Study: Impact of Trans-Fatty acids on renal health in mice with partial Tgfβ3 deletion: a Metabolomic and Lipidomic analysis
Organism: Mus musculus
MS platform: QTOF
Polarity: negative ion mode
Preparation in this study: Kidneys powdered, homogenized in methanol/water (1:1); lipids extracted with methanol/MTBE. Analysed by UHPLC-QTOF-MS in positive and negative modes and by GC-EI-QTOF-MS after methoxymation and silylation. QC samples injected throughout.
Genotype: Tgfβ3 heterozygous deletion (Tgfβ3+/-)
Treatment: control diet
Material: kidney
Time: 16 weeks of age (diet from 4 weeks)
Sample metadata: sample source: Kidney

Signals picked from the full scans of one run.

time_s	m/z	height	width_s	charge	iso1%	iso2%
766	841.523	1.1e3	25	-	-	-
766	1002.438	1.1e3	20	1	71	-
766	136.863	1.0e3	28	-	-	-
767	207.976	1.4e3	150	-	-	-
768	868.555	9.8e2	8	-	-	-
769	237.020	1.1e3	49	-	-	-
771	265.972	2.4e3	242	-	-	-
771	221.975	1.1e3	25	-	-	-
772	534.020	2.1e3	236	-	-	-
773	806.535	1.5e3	22	-	-	-
773	129.867	1.0e3	45	-	-	-
774	370.003	2.6e3	239	-	-	-
775	752.535	1.9e3	36	-	-	-
777	818.519	1.4e3	35	-	-	-
777	202.929	1.1e3	30	-	-	-
778	738.534	1.0e3	7	-	-	-
778	233.861	9.6e2	33	-	-	-
779	376.950	9.8e2	40	-	-	-
780	162.839	1.2e3	42	-	-	-
780	724.491	1.1e3	14	-	-	-
782	117.932	1.2e3	34	-	-	-
784	156.894	1.2e3	230	-	-	-
784	837.549	1.2e3	32	-	-	-
785	122.931	1.1e3	60	-	-	-
785	144.942	1.0e3	14	-	-	-
785	86.954	9.9e2	27	-	-	-
786	873.158	1.9e3	91	-	-	-
786	225.003	1.1e3	16	-	-	-
787	694.482	2.3e3	17	1	51	-
787	768.497	1.9e3	19	-	-	-
787	895.083	1.4e3	89	-	-	-
788	672.027	1.3e3	231	-	-	-
788	932.437	1.2e3	16	-	-	-
788	327.184	1.1e3	56	-	-	-
788	180.919	1.1e3	22	-	-	-
789	854.495	3.3e3	18	1	58	-
789	875.151	1.4e3	95	1	66	-
790	907.532	2.6e3	33	1	58	-
791	236.950	1.0e3	41	-	-	-
792	793.504	3.6e3	23	1	56	-
